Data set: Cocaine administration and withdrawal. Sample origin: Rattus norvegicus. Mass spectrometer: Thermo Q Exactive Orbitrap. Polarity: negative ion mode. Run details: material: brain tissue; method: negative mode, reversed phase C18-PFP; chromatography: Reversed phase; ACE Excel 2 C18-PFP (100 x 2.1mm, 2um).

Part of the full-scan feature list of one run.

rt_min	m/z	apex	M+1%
2.99	735.9	9.4e4	36
2.99	737.9	3.8e4	33
2.99	255.1	7.2e5	16
2.99	751.0	2.7e5	45
2.99	375.2	5.5e4	22
2.99	773.1	4.3e4	36
2.99	705.0	3.9e4	17
3.00	750.3	4.2e4	-
3.01	726.1	3.8e4	57
3.02	350.0	7.0e4	20
3.07	265.1	5.9e5	14
3.07	530.9	1.4e5	27
3.07	970.3	7.7e4	49
3.09	293.1	1.8e5	14
3.12	242.0	1.0e6	12
3.12	244.0	9.9e5	10
3.12	486.8	3.0e5	30
3.12	484.7	1.5e5	-
3.12	488.8	1.3e5	18
3.12	226.1	1.2e5	22
3.12	509.0	8.1e4	43
3.12	486.0	5.6e4	-
3.12	228.1	5.0e4	-
3.12	507.0	4.7e4	30
3.12	619.4	4.3e4	33
3.12	998.7	3.9e4	45
3.12	511.0	3.8e4	29
3.14	528.2	1.1e5	26
3.27	337.1	1.4e5	18
3.45	952.2	9.1e4	-
3.46	895.1	3.3e5	29
3.46	850.6	6.3e4	24
3.46	596.6	6.0e4	-
3.46	952.7	4.9e4	25
3.46	951.9	4.5e4	-
3.47	824.8	4.9e4	16
3.49	329.3	4.4e4	22
3.53	849.5	8.5e4	-
3.53	723.3	6.3e4	-
3.53	679.6	4.7e4	-
3.55	774.0	7.6e4	-
3.59	748.0	9.0e4	7
3.59	598.3	4.1e4	-
3.59	513.1	9.1e4	26
3.60	798.9	1.4e5	2
3.60	451.4	1.2e5	25
3.60	638.8	7.2e4	-
3.73	881.6	4.9e4	-
3.74	257.2	5.0e4	15
3.78	802.4	4.3e4	39
3.79	830.9	4.4e4	-
3.81	869.5	4.9e4	50
3.82	614.9	6.7e4	-
3.82	457.2	7.4e4	29
3.84	665.7	7.1e4	-
3.87	749.0	3.9e4	21
3.92	596.9	1.1e5	7
3.92	796.3	7.9e4	7
3.92	795.7	6.6e4	-
3.92	647.7	7.4e4	7
3.92	269.1	4.0e4	14
3.93	647.8	9.9e4	6
3.93	863.7	5.0e4	-
3.97	670.3	4.6e4	-
4.03	883.5	4.5e4	55
4.06	158.2	2.4e6	9
4.07	157.3	4.0e5	-
4.07	355.2	8.4e4	29
4.08	156.3	6.5e4	-
4.11	487.3	9.3e5	26
4.11	509.3	1.4e5	24
4.11	975.4	1.2e5	44
4.11	997.4	7.5e4	56
4.12	243.3	2.9e5	3
4.12	444.3	4.6e4	36
4.13	283.2	2.4e5	14
4.13	594.3	4.4e4	34
4.17	444.3	1.3e5	26
4.22	446.3	5.1e4	24
4.27	804.1	5.4e4	19
4.40	285.3	5.1e5	18
4.40	307.2	5.1e4	13
4.40	142.1	4.5e4	-
4.46	309.2	1.2e5	22
4.46	471.3	8.0e4	23
4.46	444.3	7.0e4	30
4.52	471.3	1.1e5	27
4.52	493.3	4.0e4	31
4.54	333.3	2.7e5	25
4.60	157.1	6.8e4	12
4.62	335.2	1.1e5	19
4.65	293.2	5.0e5	18
4.65	377.0	3.8e4	33
4.67	311.3	1.0e6	19
4.67	155.2	1.0e5	3
4.67	333.2	8.4e4	27
4.68	243.1	1.8e5	15
4.69	305.1	4.6e4	21
4.72	335.2	6.9e4	19
4.73	422.3	7.2e4	29
4.80	359.3	4.3e4	27
4.81	379.9	1.2e5	31
4.81	382.0	6.8e4	20
4.81	374.3	4.1e4	27
4.82	422.3	1.5e5	28
4.86	999.8	5.9e4	-
4.86	313.3	4.0e5	20
4.86	277.2	6.7e4	21
4.86	156.2	4.6e4	-
4.86	335.3	4.3e4	20
4.89	361.3	1.1e5	23
4.89	455.3	3.9e4	38
4.89	397.2	4.5e4	26
4.90	190.2	5.8e6	11
4.90	381.2	3.9e4	-
4.91	189.4	1.6e6	-
4.91	241.2	3.7e5	-
4.91	188.5	1.9e5	-
4.91	215.1	3.9e4	-
4.93	171.1	7.3e4	10
4.93	297.2	4.1e4	27
4.94	242.2	6.0e4	-
4.94	376.3	4.1e4	29
4.94	422.2	1.3e5	31
4.98	412.9	6.0e4	-
4.99	514.3	1.6e5	32
4.99	497.2	4.2e4	32
5.00	422.3	6.2e4	36
5.00	243.2	1.8e5	-
5.01	241.2	2.6e5	14
5.02	407.4	8.1e5	26
5.02	837.6	1.3e5	51
5.02	815.5	8.3e4	42
5.02	491.1	7.8e4	35
5.03	267.1	4.8e4	-
5.03	223.1	9.7e4	14
5.03	279.2	6.5e4	19
5.03	316.2	5.6e4	-
5.05	243.2	9.9e5	14
5.06	112.0	1.5e5	-
5.06	269.2	2.8e5	18
5.06	293.3	4.5e4	-
5.07	221.2	1.9e6	15
5.07	194.1	4.0e4	-
5.08	277.1	5.2e5	17
5.08	197.2	1.6e5	14
5.08	255.2	1.1e5	17
5.08	327.3	8.3e4	29
5.08	317.2	7.6e4	-
5.10	249.1	2.4e5	20
5.12	241.2	1.8e5	14
5.13	659.3	8.1e4	27
5.13	271.3	4.5e5	21
5.13	317.2	2.4e5	30
5.14	635.3	5.9e5	23
5.14	295.3	2.3e5	21
5.14	657.3	1.6e5	30
5.15	267.2	5.9e4	-
5.16	223.2	2.3e6	13
5.16	391.3	1.4e5	24
5.17	247.2	9.6e6	16
5.17	211.2	2.8e5	13
5.17	495.0	1.5e5	23
5.17	494.2	6.0e4	-
5.17	199.2	1.3e6	13
5.17	298.3	8.9e4	-
5.18	661.3	4.3e5	30
5.18	683.2	1.5e5	29
5.18	330.4	6.3e4	-
5.19	445.2	6.6e4	31
5.20	397.1	8.7e4	-
5.20	398.3	5.0e4	-
5.22	286.1	6.8e4	21
5.22	265.2	5.4e4	-
5.22	357.0	4.5e4	-
5.23	225.2	5.2e6	15
5.23	297.2	6.1e5	21
5.23	273.2	9.3e4	23
5.23	501.1	8.7e4	34
5.23	474.9	7.3e4	-
5.23	354.9	6.9e4	26
5.23	663.3	4.7e4	38
5.23	294.7	3.9e4	-
5.24	249.2	1.1e7	19
5.24	498.8	2.5e5	35
5.24	441.3	4.6e4	34
5.24	821.6	3.9e4	-
5.25	213.2	1.4e7	13
5.25	299.2	9.1e5	23
5.25	426.9	2.0e5	-
5.25	237.2	6.7e4	17
5.25	398.6	6.3e4	-
5.25	591.4	6.1e4	29
5.25	293.3	3.8e4	-
5.26	281.3	2.4e5	22
5.26	385.0	6.6e4	-
5.26	233.2	4.2e4	16
5.27	275.2	2.6e6	19
5.27	399.1	1.5e5	23
5.27	868.2	1.3e5	-
